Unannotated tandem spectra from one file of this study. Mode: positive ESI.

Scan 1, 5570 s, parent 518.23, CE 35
312.12 5
402.04 7
428.04 7
458.10 48
462.13 100
475.78 21

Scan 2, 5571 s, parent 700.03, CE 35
345.23 16
353.26 7
445.99 9
447.10 16
455.67 23
456.65 5
460.44 23
467.18 5
485.37 9
526.32 4
539.72 6
540.53 7
575.42 100
576.47 25
583.57 17
615.77 4
619.30 10
624.52 4
626.94 14
629.14 42
629.78 54
630.64 6
635.02 7
635.96 11
638.69 9
654.23 8
682.75 9
683.85 6
684.85 8
685.53 5
686.53 16
687.77 17
688.58 27
689.55 10
690.60 7
691.98 4

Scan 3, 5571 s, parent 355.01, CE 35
266.91 28
269.05 7
283.09 4
284.88 100
310.53 4
326.88 5
331.78 4
336.19 8
337.11 10
339.01 5
354.85 9

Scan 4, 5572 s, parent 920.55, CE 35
345.33 19
353.27 12
354.22 8
460.46 36
467.13 7
468.31 18
485.37 13
575.38 32
576.46 12
688.48 100
689.65 29
695.24 71
749.72 8
751.69 28
752.75 8
758.89 33
790.91 8
792.97 8
796.61 47
797.44 7
803.47 27
804.41 21
805.48 12
806.78 20
828.84 9
834.48 41
839.46 8
849.85 17
850.75 11
851.68 10
852.67 7
853.34 7
857.63 21
859.24 46
860.17 15
908.27 21

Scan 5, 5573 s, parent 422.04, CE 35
264.14 3
281.99 3
287.11 14
288.24 3
291.91 4
294.25 3
301.88 6
306.07 5
310.24 3
329.01 11
331.85 16
332.79 4
336.90 4
348.17 11
351.63 4
354.48 5
361.43 17
362.28 10
363.06 7
364.62 6
365.47 6
379.21 5
380.15 5
381.05 6
385.24 3
386.44 4
394.09 6
395.20 5
398.79 4
403.45 18
404.19 33
405.45 5
408.29 3
412.94 100
413.77 5
421.75 6

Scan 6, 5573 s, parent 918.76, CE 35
365.26 15
383.30 15
460.43 16
541.27 14
575.62 59
576.41 16
670.70 17
676.58 20
688.58 78
689.81 19
695.10 90
747.25 14
751.70 17
761.29 42
768.68 13
776.53 27
791.31 13
803.25 59
804.04 31
806.86 24
808.15 14
826.90 26
828.83 87
833.18 14
839.37 36
841.52 15
847.36 30
850.98 31
851.82 16
853.43 25
858.70 100
862.80 15
875.86 16
901.09 73
905.50 15
910.38 16

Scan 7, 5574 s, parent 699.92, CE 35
345.27 14
353.23 6
445.99 11
447.24 13
455.18 14
455.84 9
460.45 28
467.29 5
468.40 5
485.39 7
526.35 7
540.16 11
574.39 6
575.48 100
576.47 19
583.02 5
583.85 13
587.07 5
619.28 17
619.96 4
624.27 7
626.59 7
629.16 50
629.81 80
636.06 8
638.57 7
653.91 5
680.39 5
681.72 6
683.80 9
685.06 11
686.47 16
687.78 10
688.53 31
689.67 9
690.54 8

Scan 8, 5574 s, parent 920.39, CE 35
345.32 24
460.43 43
468.31 13
485.35 20
499.42 11
557.40 11
575.38 45
688.35 93
689.58 20
695.17 100
696.04 19
711.59 10
751.83 25
758.65 28
793.26 16
796.81 66
803.36 47
804.91 50
806.99 17
810.34 10
827.09 11
833.26 14
834.32 32
839.41 29
849.30 14
850.33 13
851.23 25
852.30 26
857.65 19
858.70 34
859.62 63
860.37 13
900.00 12
904.66 12
907.99 38
908.98 13

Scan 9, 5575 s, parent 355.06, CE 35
226.77 3
265.02 3
267.03 23
268.95 7
284.90 100
312.56 3
331.89 4
336.23 5
337.30 8
339.25 4

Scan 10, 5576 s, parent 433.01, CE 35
262.98 10
268.84 11
272.59 12
274.08 11
288.55 9
291.00 24
291.86 20
292.70 11
295.98 11
305.22 21
308.37 10
320.71 41
323.07 41
344.86 10
345.72 14
358.14 19
359.64 18
360.37 23
361.93 14
367.44 10
369.10 26
374.98 24
376.35 10
387.86 23
389.01 11
391.00 10
409.70 14
414.51 100
415.39 37
416.28 21
418.21 10
419.08 23
420.65 12
424.09 21
431.26 15
432.92 16

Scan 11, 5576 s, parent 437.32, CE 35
303.24 100
377.29 7
419.19 5

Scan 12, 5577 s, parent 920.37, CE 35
345.34 20
440.36 10
460.34 43
467.19 12
485.41 18
557.86 8
575.41 34
688.53 100
689.48 27
695.01 35
729.27 10
751.73 15
758.67 22
759.58 10
790.92 19
792.73 23
796.58 61
797.37 12
803.62 57
804.51 28
805.83 11
807.23 16
807.86 8
834.55 41
849.77 11
850.85 9
851.80 21
852.60 9
856.49 11
857.50 29
859.07 44
859.84 31
902.28 9
904.15 13
905.54 13
906.36 10

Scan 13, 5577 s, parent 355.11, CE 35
267.02 26
269.02 9
284.87 100
328.26 3
336.65 3
337.34 4
339.13 5

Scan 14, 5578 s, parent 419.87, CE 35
126.82 22
148.92 24
166.84 13
261.18 9
272.87 13
274.67 88
283.13 13
291.27 9
293.24 33
297.06 13
301.31 18
329.14 12
330.10 12
333.54 9
344.51 11
346.25 16
347.28 15
356.66 8
360.09 51
361.08 21
363.26 12
364.03 10
374.28 8
375.00 12
376.72 19
378.06 51
378.97 8
395.58 55
396.54 19
401.23 77
402.32 100
403.11 12
404.22 10
410.35 16
411.17 8
419.96 18

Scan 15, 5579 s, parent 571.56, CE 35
313.02 53
345.13 23
355.09 23
361.52 77
378.37 26
383.04 39
384.93 42
386.95 28
403.21 69
423.42 36
426.04 47
450.81 48
454.45 53
458.20 100
461.27 80
463.43 27
471.74 39
480.02 27
482.38 34
486.92 58
498.52 41
506.01 31
507.71 24
513.06 33
514.10 29
514.76 41
527.50 85
552.99 64
554.16 86
555.92 48
556.76 40
560.51 28
562.43 83
563.30 57
565.51 85
569.77 31

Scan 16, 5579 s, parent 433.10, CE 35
210.93 21
237.45 18
249.11 19
277.29 20
286.18 33
288.69 30
292.97 17
297.39 23
316.53 26
318.48 30
319.16 18
320.77 100
321.53 20
322.98 50
339.73 23
345.14 27
360.42 24
363.07 25
365.25 29
369.32 24
373.09 38
375.19 47
379.64 20
388.00 33
389.28 17
391.70 28
409.84 18
414.31 83
415.45 86
418.05 40
419.07 19
420.39 16
422.89 17
423.67 18
425.03 41
432.91 17

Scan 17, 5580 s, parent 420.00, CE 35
126.39 14
127.00 13
148.98 18
270.04 8
274.13 17
274.84 48
278.11 8
279.42 9
283.12 26
293.09 35
299.32 9
312.80 8
329.80 19
330.91 14
334.11 16
345.04 15
346.12 12
347.40 15
348.04 16
349.16 10
352.93 14
360.11 16
361.00 16
362.82 13
375.52 11
377.06 12
378.00 8
379.07 17
391.32 14
396.68 20
399.28 14
401.19 41
402.31 100
403.11 64
407.68 11
420.03 19

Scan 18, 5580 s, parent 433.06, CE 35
172.75 21
261.87 18
274.12 40
281.07 34
290.80 21
291.70 37
292.81 39
295.18 18
315.30 27
317.44 29
319.19 41
320.21 20
321.05 97
323.03 38
327.19 18
342.33 21
345.00 17
346.22 35
359.29 30
360.87 28
362.37 94
363.33 18
369.24 34
373.11 23
376.28 26
385.05 27
388.29 34
389.90 62
414.36 90
415.32 100
419.42 29
421.29 33
422.55 24
423.74 38
425.57 44
432.77 69

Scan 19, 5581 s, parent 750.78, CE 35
240.12 11
315.28 14
325.06 12
353.18 19
354.15 27
355.24 18
388.48 11
422.37 16
440.31 18
450.24 18
457.33 11
467.30 35
468.30 34
475.39 61
476.43 9
485.30 53
508.63 29
565.59 46
596.58 10
613.44 9
621.78 28
622.49 12
656.85 9
661.63 53
662.51 10
665.62 100
676.40 13
731.08 10
732.74 57
733.63 48
734.33 32
735.07 15
736.60 15
737.77 14
738.71 81
741.60 11

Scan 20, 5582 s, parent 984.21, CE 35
455.38 28
469.39 22
470.54 20
482.97 24
560.60 25
575.47 21
676.17 23
688.11 100
695.08 46
697.85 21
739.70 17
753.35 19
762.25 31
763.92 38
768.05 52
803.49 26
807.22 25
820.90 35
832.10 19
834.99 58
868.98 29
870.10 89
871.26 64
890.41 40
899.71 32
902.83 15
905.08 21
908.07 17
912.63 34
914.71 31
921.92 54
957.71 21
966.60 91
968.49 45
972.27 68
974.72 40

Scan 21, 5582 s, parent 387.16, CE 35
118.92 29
126.72 41
136.90 7
144.82 11
203.14 10
214.79 4
232.87 21
245.01 13
249.16 7
263.13 61
265.12 33
281.06 100
282.33 5
328.89 4
330.14 5
345.24 5
368.19 14
369.32 20
374.87 3
386.88 7

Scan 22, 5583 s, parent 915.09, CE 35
345.33 29
353.23 14
354.19 13
422.32 12
457.40 15
460.32 43
467.39 19
468.29 14
485.30 32
575.43 54
576.54 11
688.56 100
689.61 23
695.04 86
695.80 39
742.05 14
751.83 45
753.69 46
785.38 16
791.38 62
797.42 15
803.63 55
804.61 21
806.84 18
823.70 12
827.61 16
829.12 55
833.01 15
839.54 15
841.56 16
846.66 13
852.29 56
869.98 23
870.77 20
890.69 13
902.97 14

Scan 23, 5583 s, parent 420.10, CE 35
126.78 9
148.82 8
235.16 5
265.02 5
274.65 20
283.15 26
286.08 5
291.97 4
293.06 13
300.20 4
302.17 3
304.10 4
327.88 4
331.15 6
335.35 5
345.27 3
346.14 5
346.92 8
356.46 4
358.42 4
359.92 11
361.11 9
363.16 7
364.16 7
375.67 10
377.70 5
378.96 10
396.14 6
396.83 10
400.59 7
401.58 23
402.34 47
403.02 100
405.15 4
410.90 11
419.91 10

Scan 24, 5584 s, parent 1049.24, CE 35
491.63 11
495.14 5
495.98 21
573.42 12
687.52 12
714.71 17
731.37 27
732.66 6
811.59 28
837.40 21
862.57 30
864.34 5
892.65 22
894.37 27
903.36 16
907.84 44
918.40 70
935.16 39
938.61 6
959.62 13
961.10 49
968.05 25
985.28 27
1003.21 100
1032.75 67
1033.98 24

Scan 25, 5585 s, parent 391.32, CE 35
183.04 13
238.57 7
275.02 13
277.22 7
286.90 17
298.82 10
303.49 8
316.57 36
317.49 21
318.99 38
319.87 8
321.04 11
327.11 12
328.07 11
329.14 10
330.52 9
331.12 8
332.58 12
333.53 26
334.44 8
335.18 24
346.15 12
347.01 13
348.16 14
349.35 15
355.96 9
362.94 12
364.93 8
365.62 12
368.06 17
373.21 100
374.31 21
376.21 15
380.56 23
388.25 19
391.15 20

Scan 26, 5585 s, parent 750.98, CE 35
240.17 8
258.07 7
308.28 8
315.21 10
353.23 22
354.21 13
355.31 7
371.25 8
388.46 10
440.33 14
450.20 11
457.26 11
467.47 36
468.32 21
475.36 50
476.30 11
485.23 43
508.54 17
565.60 44
588.53 8
616.07 12
621.91 28
661.58 39
662.60 11
665.67 100
676.61 8
677.78 10
684.72 8
685.90 10
732.47 13
733.35 39
734.32 27
735.17 8
738.83 45
741.41 20
742.26 11

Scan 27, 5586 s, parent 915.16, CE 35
345.31 24
353.26 16
354.29 10
422.34 9
440.37 11
460.47 41
467.31 16
468.30 17
485.33 23
575.46 46
576.43 13
688.51 100
689.64 25
695.25 92
741.75 9
751.58 32
752.32 16
753.54 55
791.57 61
796.42 9
797.42 18
803.54 55
804.66 15
806.97 21
822.81 10
829.23 39
832.98 9
837.60 8
839.73 19
841.82 33
850.86 11
852.04 24
852.82 26
870.41 27
890.55 14
903.43 14

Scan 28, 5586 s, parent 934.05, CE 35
345.25 30
353.15 27
575.47 37
632.44 29
688.53 62
695.01 30
723.47 67
724.22 51
769.60 24
772.46 65
780.08 39
803.57 42
804.55 52
810.43 35
825.71 45
841.89 43
843.88 27
847.56 41
856.69 27
858.02 26
858.95 39
860.86 75
865.23 26
868.99 28
870.46 95
871.32 35
890.00 27
890.64 68
891.56 43
913.35 44
914.20 55
915.69 80
917.37 100
918.01 41
918.76 51
921.27 51

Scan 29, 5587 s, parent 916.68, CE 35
352.96 17
353.87 17
422.32 21
460.44 39
461.50 18
468.08 21
487.03 16
575.74 48
576.68 25
577.57 23
671.44 32
688.50 44
689.52 85
690.59 71
695.52 62
696.39 100
734.89 19
742.42 31
752.50 50
753.13 17
754.65 28
792.58 66
803.49 18
804.69 42
805.59 33
808.80 23
827.77 25
829.51 19
830.58 47
839.46 42
843.11 22
844.06 25
853.70 64
871.58 19
903.98 99
904.72 23

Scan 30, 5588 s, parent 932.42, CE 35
460.45 12
485.36 15
575.47 11
576.49 10
688.73 29
759.20 13
768.13 30
770.07 22
774.65 10
791.42 15
793.39 13
803.85 21
821.33 9
839.39 10
840.00 14
841.93 23
846.62 10
853.27 12
856.10 17
858.04 19
859.75 27
865.96 38
868.41 21
869.52 73
870.26 23
870.97 11
872.66 18
890.35 9
912.22 20
913.22 36
914.50 100
916.12 44
916.79 58
918.16 17
920.21 32
921.22 31

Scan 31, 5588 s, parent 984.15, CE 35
534.92 15
575.22 21
596.33 21
604.77 17
613.30 15
688.59 70
704.70 17
727.45 18
737.82 15
751.71 22
803.73 25
805.62 15
817.68 15
833.83 44
847.84 36
853.19 20
858.14 14
859.23 21
860.98 19
869.51 25
870.24 61
890.53 61
908.30 42
912.31 27
914.95 24
916.88 14
920.43 42
924.02 21
949.37 15
963.98 50
965.42 33
966.25 100
967.66 13
968.61 55
970.48 21
982.01 19

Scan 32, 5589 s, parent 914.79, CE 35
345.43 27
353.21 15
354.29 11
440.33 15
460.40 47
467.21 16
468.43 13
485.41 24
575.49 52
688.47 100
689.52 17
695.15 97
741.78 10
751.69 54
753.35 56
756.57 9
785.01 11
786.00 10
791.46 51
797.33 20
803.59 50
804.60 16
806.87 17
827.73 10
829.13 46
832.99 10
839.64 13
841.54 18
842.33 11
846.91 9
852.17 24
852.87 24
870.02 25
890.67 12
900.16 10
903.00 16

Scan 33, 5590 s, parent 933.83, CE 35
467.34 17
468.20 16
575.36 43
632.58 20
640.62 15
688.46 33
694.70 24
705.31 16
723.64 24
745.62 18
766.14 16
769.71 17
771.96 17
772.59 17
779.08 16
798.19 37
804.17 100
810.28 51
825.27 16
847.98 38
853.71 19
858.20 27
860.47 42
861.61 24
866.45 15
867.91 33
870.27 50
871.23 41
890.56 91
913.54 22
915.41 99
917.28 73
918.02 63
918.70 17
921.20 81
921.87 49

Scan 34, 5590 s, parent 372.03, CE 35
105.12 10
128.95 16
146.72 10
194.08 16
199.20 15
212.09 29
213.93 58
229.88 16
240.75 58
259.07 12
279.06 15
283.55 23
294.34 12
296.95 12
298.11 15
299.88 18
301.89 15
304.01 18
308.44 12
311.25 31
315.20 20
330.31 16
337.21 19
343.09 19
345.91 15
346.76 12
348.74 36
353.41 100
354.21 57
355.10 18
355.98 11
357.54 11
363.15 42
364.66 11
369.55 17
372.00 19

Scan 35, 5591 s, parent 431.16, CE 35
208.77 18
211.01 7
271.31 7
273.07 6
288.59 11
295.17 8
310.01 6
311.22 6
312.15 5
318.94 42
320.96 100
341.11 5
342.07 4
343.03 25
352.64 4
356.53 6
357.36 5
358.33 18
359.66 29
360.42 20
361.02 31
367.17 5
370.07 8
371.04 13
372.21 8
386.26 4
387.22 6
387.99 5
389.31 7
390.16 8
407.24 13
407.85 20
412.31 17
413.24 60
414.41 5
421.27 5

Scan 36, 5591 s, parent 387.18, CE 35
118.98 30
126.89 39
136.92 9
144.97 10
170.83 4
202.91 6
214.85 4
227.51 3
230.33 3
232.93 11
237.97 4
245.05 19
249.10 3
250.24 4
262.94 52
265.09 35
281.04 100
298.27 4
310.24 3
327.03 4
329.28 4
331.14 4
343.26 4
344.11 6
350.04 3
368.18 18
369.24 20
376.27 4
377.62 9
386.94 20

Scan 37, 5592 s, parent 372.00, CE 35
171.27 17
177.18 13
213.98 38
231.03 37
239.50 14
243.90 19
259.14 22
265.12 17
269.31 19
283.60 13
297.54 19
299.75 34
300.90 17
302.08 17
303.64 15
308.39 15
311.31 22
314.17 20
315.17 23
317.23 18
327.49 21
328.43 27
332.99 13
334.55 24
342.98 20
344.08 15
345.62 15
347.02 17
349.16 16
353.30 100
354.20 58
355.16 29
355.88 17
357.80 15
363.04 25
371.96 24

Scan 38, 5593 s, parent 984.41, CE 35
345.21 16
460.38 63
529.61 10
555.83 10
575.59 32
596.49 21
613.45 26
688.54 53
695.17 18
741.10 24
804.17 21
805.76 16
815.32 19
833.94 10
839.44 16
859.13 21
861.13 24
870.05 69
872.94 17
890.67 100
891.53 39
894.91 24
895.95 19
899.04 15
909.00 11
911.82 11
914.64 24
917.68 10
921.24 12
939.69 10
966.31 44
967.07 10
967.69 17
970.33 23
981.96 18
982.85 14

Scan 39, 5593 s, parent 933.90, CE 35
460.30 35
575.35 26
576.53 21
632.44 29
641.00 21
669.64 20
688.52 47
694.92 20
695.89 27
723.60 39
751.51 27
766.44 19
768.89 33
771.21 38
772.24 43
803.80 78
804.93 28
810.20 69
839.81 25
841.96 25
847.51 28
849.72 32
860.56 37
861.39 65
865.15 28
869.75 35
870.79 78
890.71 72
891.58 22
913.68 22
914.83 19
915.66 51
917.23 100
918.27 68
918.97 34
921.43 92

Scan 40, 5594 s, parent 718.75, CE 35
258.20 9
345.35 9
353.20 23
354.19 14
408.83 9
422.32 12
445.99 9
450.27 18
460.38 28
467.28 31
468.27 20
469.31 11
485.42 31
499.40 10
575.45 100
576.55 20
577.72 19
586.27 15
596.35 15
597.76 18
626.15 29
635.39 13
653.61 15
655.19 12
660.99 15
674.91 10
675.77 20
676.52 10
699.85 10
700.53 15
701.35 10
703.43 25
704.61 15
705.44 14
706.96 17
709.79 10
